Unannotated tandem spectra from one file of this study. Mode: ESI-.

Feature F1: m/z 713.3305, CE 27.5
713.3299 : 10000
532.2551 : 910
455.1936 : 460
404.1991 : 1140
274.1559 : 950
274.1184 : 580
257.0934 : 730
203.0823 : 710
187.0510 : 660
182.0921 : 570
180.0659 : 2440
174.0554 : 620
163.0391 : 720
139.0867 : 790
129.1024 : 720
127.0503 : 1930
126.0188 : 690
119.0493 : 1670
99.0187 : 630
93.0332 : 480
71.0238 : 440
61.9870 : 570

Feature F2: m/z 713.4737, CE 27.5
713.4736 : 10000
678.4952 : 70
677.5002 : 350
460.0893 : 70
456.4470 : 60
411.4540 : 60
329.6584 : 70
54.9842 : 50

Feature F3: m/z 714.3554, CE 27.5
61.9870 : 10000

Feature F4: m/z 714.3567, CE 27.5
61.9870 : 10000

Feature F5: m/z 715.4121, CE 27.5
715.4119 : 2440
101.0234 : 450
71.0125 : 460
59.0125 : 10000

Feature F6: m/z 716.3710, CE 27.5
61.9870 : 10000

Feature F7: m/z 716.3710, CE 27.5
61.9870 : 10000

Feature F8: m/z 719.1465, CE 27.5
343.0826 : 540
333.0614 : 620
281.0817 : 570
205.0347 : 3540
197.0448 : 3770
180.0371 : 470
179.0342 : 9971
173.0085 : 1200
169.0133 : 2859
164.0424 : 470
163.0392 : 10000
154.9974 : 540
143.0341 : 1689
135.0442 : 8818
134.0363 : 820
121.0285 : 2971
119.0492 : 7461
111.0077 : 5220
97.0284 : 680
73.0282 : 950
72.9918 : 1060
67.0177 : 460

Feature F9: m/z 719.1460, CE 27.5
343.0813 : 500
333.0606 : 850
281.0823 : 470
205.0348 : 3491
197.0449 : 3779
180.0382 : 440
179.0343 : 10000
173.0086 : 1040
169.0133 : 2190
163.0393 : 9458
143.0340 : 1479
135.0442 : 6138
134.0365 : 550
121.0285 : 1860
119.0493 : 5151
111.0077 : 3630
97.0284 : 520
73.0282 : 470
72.9919 : 510
67.0176 : 400

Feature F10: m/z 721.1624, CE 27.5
346.1018 : 950
345.0977 : 7661
301.1082 : 9912
283.0975 : 1260
257.1183 : 3469
241.0871 : 1840
239.1078 : 1220
223.0755 : 890
213.1283 : 1450
205.0347 : 4670
197.0966 : 6108
187.0241 : 1260
182.0734 : 960
173.0085 : 2020
169.0139 : 920
154.9979 : 1390
143.0340 : 1240
119.0491 : 1320
111.0076 : 10000
93.0333 : 1400
72.9918 : 1780
59.0125 : 5918

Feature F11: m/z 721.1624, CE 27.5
346.1006 : 500
345.0976 : 4719
302.1114 : 810
301.1082 : 10000
283.0978 : 1479
257.1183 : 1040
239.1071 : 830
213.1281 : 930
205.0348 : 3960
197.0966 : 4619
195.0811 : 700
187.0241 : 760
182.0735 : 550
173.0083 : 1801
154.9977 : 1020
143.0339 : 920
119.0491 : 530
111.0077 : 8652
93.0334 : 1290
85.0282 : 580
72.9918 : 1370
59.0125 : 4290

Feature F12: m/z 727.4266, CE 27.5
278.2204 : 460
277.2171 : 4619
253.0927 : 560
172.1054 : 460
171.1018 : 10000
59.0125 : 1479

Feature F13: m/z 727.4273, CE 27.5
278.2206 : 1270
277.2173 : 10000
253.0922 : 790
171.1019 : 9492
59.0126 : 2170

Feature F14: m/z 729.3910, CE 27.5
397.1349 : 610
75.0075 : 10000

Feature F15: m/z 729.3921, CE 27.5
729.3922 : 10000
711.3082 : 350
598.3513 : 180
597.3462 : 880
579.3386 : 250
435.2949 : 490
377.1006 : 290
186.1240 : 140
113.0236 : 300
101.0231 : 1390
99.0078 : 360
96.0080 : 170
89.0233 : 450
85.0283 : 660
83.0125 : 190
75.0074 : 380
73.0281 : 810
72.9918 : 540
71.0126 : 1500
61.9870 : 880
59.0125 : 1610
57.0332 : 190

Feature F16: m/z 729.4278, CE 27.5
729.4269 : 2130
101.0234 : 420
59.0125 : 10000

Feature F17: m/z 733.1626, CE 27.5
358.1008 : 640
357.0980 : 5640
205.0349 : 8862
193.0502 : 1460
173.0084 : 3611
169.0133 : 790
163.0394 : 2629
154.9978 : 1490
143.0342 : 1090
134.0364 : 1780
119.0492 : 2480
111.0077 : 10000
85.0285 : 620
83.0126 : 590
73.0282 : 470
72.9918 : 2400

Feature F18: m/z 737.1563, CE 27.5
361.0934 : 2430
343.0822 : 3169
317.1030 : 2859
299.0925 : 2639
281.0813 : 990
273.1138 : 1310
255.1025 : 2061
237.0919 : 1600
205.0348 : 6519
179.0342 : 3689
173.0083 : 3091
169.0134 : 3059
163.0393 : 3721
154.9978 : 1310
143.0341 : 1360
137.0600 : 1639
135.0442 : 6592
121.0286 : 1450
119.0492 : 3701
111.0077 : 10000
93.0333 : 1470
72.9918 : 6958

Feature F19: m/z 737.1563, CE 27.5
361.0934 : 2430
343.0822 : 3169
317.1030 : 2859
299.0925 : 2639
281.0813 : 990
273.1138 : 1310
255.1025 : 2061
237.0919 : 1600
205.0348 : 6519
179.0342 : 3689
173.0083 : 3091
169.0134 : 3059
163.0393 : 3721
154.9978 : 1310
143.0341 : 1360
137.0600 : 1639
135.0442 : 6592
121.0286 : 1450
119.0492 : 3701
111.0077 : 10000
93.0333 : 1470
72.9918 : 6958

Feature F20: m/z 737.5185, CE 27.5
678.5001 : 2159
677.4967 : 10000
451.3289 : 800
225.1604 : 1350
83.0490 : 1440
81.0333 : 480
59.0125 : 1580

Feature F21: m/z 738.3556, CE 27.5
61.9870 : 10000

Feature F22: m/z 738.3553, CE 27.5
61.9870 : 10000

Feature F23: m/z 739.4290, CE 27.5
739.4269 : 10000
479.2131 : 480
397.1354 : 650
284.0326 : 800
281.2477 : 450
278.2215 : 400
277.2171 : 3579
255.0301 : 420
243.1228 : 1410
225.1129 : 3110
207.1018 : 2100
199.1333 : 490
181.1225 : 1880
163.1121 : 1290
125.0962 : 830
101.0234 : 430
99.0077 : 1490
96.9589 : 2891
78.9578 : 440
71.0488 : 420
71.0125 : 620
59.0124 : 800

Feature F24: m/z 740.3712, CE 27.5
61.9870 : 10000

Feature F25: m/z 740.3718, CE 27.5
61.9870 : 10000

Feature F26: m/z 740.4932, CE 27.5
61.9870 : 10000

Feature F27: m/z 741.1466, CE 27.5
741.1434 : 530
357.0609 : 1060
309.2076 : 520
213.1492 : 1140
165.0185 : 7241
121.0285 : 10000
61.9870 : 930

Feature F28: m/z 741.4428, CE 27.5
445.3294 : 450
253.0926 : 1541
250.1889 : 660
249.1857 : 7451
214.1524 : 770
213.1490 : 10000
195.1384 : 1880
183.1384 : 1370
59.0125 : 1350

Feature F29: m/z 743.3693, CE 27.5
89.0231 : 1260
88.9868 : 10000
61.9871 : 3770
60.9918 : 1720

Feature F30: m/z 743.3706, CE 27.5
89.0231 : 1429
88.9868 : 10000
60.9918 : 1689

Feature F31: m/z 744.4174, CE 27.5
61.9870 : 10000

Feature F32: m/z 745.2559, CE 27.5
205.0347 : 3740
173.0083 : 1090
169.0133 : 2080
164.0428 : 560
163.0392 : 10000
154.9971 : 490
143.0341 : 1030
119.0492 : 8071
111.0077 : 4199
73.0282 : 670
72.9918 : 760

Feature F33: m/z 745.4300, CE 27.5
741.0255 : 7446
722.2377 : 6025
439.6758 : 6514
285.1725 : 6226
277.2179 : 7539
221.1497 : 7036
213.1485 : 10000
57.0284 : 4800

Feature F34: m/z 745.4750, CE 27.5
254.2207 : 760
253.2172 : 10000
253.0930 : 1180
235.0819 : 640
213.1492 : 4990
195.1385 : 880
183.1387 : 710
59.0125 : 1090

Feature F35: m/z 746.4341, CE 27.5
61.9871 : 10000

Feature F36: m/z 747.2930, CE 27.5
406.1785 : 600
405.1768 : 6191
303.1456 : 500
179.0559 : 470
161.0447 : 710
143.0341 : 560
125.0233 : 3210
123.0437 : 660
119.0341 : 700
113.0235 : 1130
101.0234 : 4150
99.0440 : 8052
89.0233 : 2220
85.0283 : 530
83.0126 : 570
73.0282 : 1470
71.0125 : 2849
70.0825 : 520
70.0788 : 510
61.9871 : 6870
59.0125 : 8218
57.0333 : 10000

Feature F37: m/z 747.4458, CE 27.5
472.2829 : 8789
412.6717 : 10000
279.2319 : 8735
248.8411 : 7690
194.8802 : 7471
134.9768 : 8076
127.9697 : 7251
109.0079 : 8408
102.0088 : 8628
101.9437 : 7803
85.9676 : 8350
53.0454 : 7197

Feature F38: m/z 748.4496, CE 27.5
61.9871 : 10000

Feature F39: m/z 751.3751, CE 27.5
397.1350 : 580
75.0075 : 10000

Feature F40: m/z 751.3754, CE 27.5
397.1352 : 660
75.0075 : 10000

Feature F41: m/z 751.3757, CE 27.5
415.1454 : 3940
398.1382 : 1150
397.1351 : 9600
294.2148 : 740
293.2122 : 10000
275.2007 : 1120
253.0923 : 720
235.0825 : 740
183.1388 : 1170
161.0445 : 600
143.0343 : 540
125.0236 : 840
119.0339 : 570
113.0231 : 1130
101.0232 : 2410
89.0233 : 1960
87.0079 : 520
85.0284 : 720
71.0125 : 3540
69.0333 : 540
61.9870 : 3511
59.0125 : 3569

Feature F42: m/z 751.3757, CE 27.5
415.1454 : 4570
398.1384 : 1170
397.1350 : 10000
304.0494 : 550
294.2155 : 780
293.2126 : 7471
275.2016 : 1830
260.2950 : 570
235.1693 : 1620
235.0822 : 1490
161.0450 : 660
125.0234 : 1110
119.0340 : 850
113.0234 : 1379
101.0230 : 2881
96.9588 : 500
89.0233 : 3049
85.0284 : 520
71.0126 : 3291
61.9871 : 4871
59.0125 : 4050
55.8925 : 530

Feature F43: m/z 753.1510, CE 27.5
205.0349 : 3960
197.0455 : 2400
195.0292 : 2159
179.0343 : 10000
173.0082 : 2159
169.0134 : 5928
163.0391 : 7158
151.0394 : 3169
143.0340 : 2140
135.0442 : 8740
134.0361 : 1180
133.0281 : 2111
123.0439 : 2440
121.0285 : 3760
119.0492 : 5190
111.0077 : 9858
109.0285 : 1610
107.0490 : 1660
97.0283 : 2230
93.0334 : 1810
72.9917 : 3579
67.0176 : 1281

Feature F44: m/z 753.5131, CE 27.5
694.4949 : 540
693.4915 : 2710
677.4968 : 590
83.0490 : 440
75.0075 : 10000
61.9870 : 1210

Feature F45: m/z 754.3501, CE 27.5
61.9870 : 10000

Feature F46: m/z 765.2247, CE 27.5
169.0136 : 1580
164.0424 : 470
163.0392 : 10000
143.0342 : 1290
119.0492 : 4590
111.0076 : 1050

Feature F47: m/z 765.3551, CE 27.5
89.0231 : 2600
88.9868 : 10000
88.0028 : 430
60.9918 : 1750

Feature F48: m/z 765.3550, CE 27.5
89.0232 : 1290
88.9868 : 10000
60.9918 : 1630

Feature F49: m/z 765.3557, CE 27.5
644.2191 : 2200
511.3364 : 2469
488.3114 : 2240
447.5005 : 2400
380.1649 : 2250
379.1605 : 8960
235.1170 : 3059
154.0137 : 3091
125.0232 : 4399
101.0232 : 5098
99.0438 : 9932
96.9589 : 3420
72.9915 : 2070
71.0966 : 3479
59.0125 : 8809
57.0333 : 10000

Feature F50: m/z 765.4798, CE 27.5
278.1835 : 950
277.1808 : 10000
205.1589 : 790
59.0125 : 2030

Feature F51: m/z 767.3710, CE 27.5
89.0232 : 1150
88.9868 : 10000
60.9918 : 1630

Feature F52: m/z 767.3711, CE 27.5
723.3875 : 2170
682.3743 : 1600
681.3720 : 8101
664.3630 : 2159
663.3596 : 9409
519.3170 : 1560
501.3078 : 1210
489.3247 : 690
357.2650 : 1541
161.0440 : 750
119.0339 : 1130
113.0234 : 2771
101.0231 : 4121
89.0232 : 2981
87.0077 : 1100
85.0282 : 2590
83.0126 : 1170
73.0283 : 1580
71.0125 : 7681
61.9869 : 1130
59.0125 : 10000
57.0332 : 760

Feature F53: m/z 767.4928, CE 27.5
89.0231 : 1080
88.9868 : 10000
88.0028 : 500
60.9918 : 1530

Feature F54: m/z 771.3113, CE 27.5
117.9276 : 530
117.0183 : 490
116.9275 : 10000
99.9246 : 1000

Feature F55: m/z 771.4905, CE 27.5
280.2364 : 1060
279.2330 : 10000
253.0927 : 1220
235.0825 : 400
214.1527 : 400
213.1492 : 5742
195.1385 : 920
183.1384 : 690
59.0125 : 910

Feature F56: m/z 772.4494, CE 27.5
61.9870 : 10000

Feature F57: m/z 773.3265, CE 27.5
96.9681 : 1660
96.9589 : 10000
78.9578 : 1320

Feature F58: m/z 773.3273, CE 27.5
96.9682 : 1860
96.9589 : 10000
78.9578 : 1440

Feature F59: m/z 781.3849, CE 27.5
105.0182 : 10000
100.0393 : 710
75.0075 : 450
72.9918 : 690

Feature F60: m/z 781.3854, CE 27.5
105.0182 : 10000
75.0075 : 440
72.9918 : 730

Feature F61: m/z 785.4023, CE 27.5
785.4028 : 10000
641.3807 : 430
289.1342 : 670
240.1717 : 650
227.1398 : 3750
209.0921 : 370
183.1496 : 1940
170.0925 : 390
165.1023 : 380
155.0818 : 770
153.0663 : 510
130.0864 : 1331
127.0505 : 790
125.0707 : 310
115.0866 : 530
114.0551 : 320
113.0709 : 480
78.9578 : 350
71.0125 : 350
61.9869 : 280
59.0124 : 390
57.0332 : 280

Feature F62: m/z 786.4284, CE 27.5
724.4353 : 560
723.4323 : 2209
277.2174 : 760
183.1384 : 2300
61.9870 : 10000

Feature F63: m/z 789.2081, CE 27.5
789.2065 : 2070
317.0299 : 8672
299.0200 : 2180
289.0352 : 1770
283.0246 : 2200
273.0402 : 1689
271.0247 : 2310
255.0296 : 3269
244.0365 : 1331
243.0297 : 1500
227.0346 : 1570
178.9978 : 10000
169.0136 : 4241
151.0028 : 8521
139.0029 : 2260
125.0233 : 1379
123.0078 : 1300
111.0076 : 2180
107.0128 : 2590
93.0333 : 1550
83.0126 : 2390
65.0020 : 1920

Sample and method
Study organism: Polygonatum cyrtonema
MS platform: Q Exactive
Study: Reference metabolome of Polygonatum cyrtonema, several tissues, redundant spectra removed
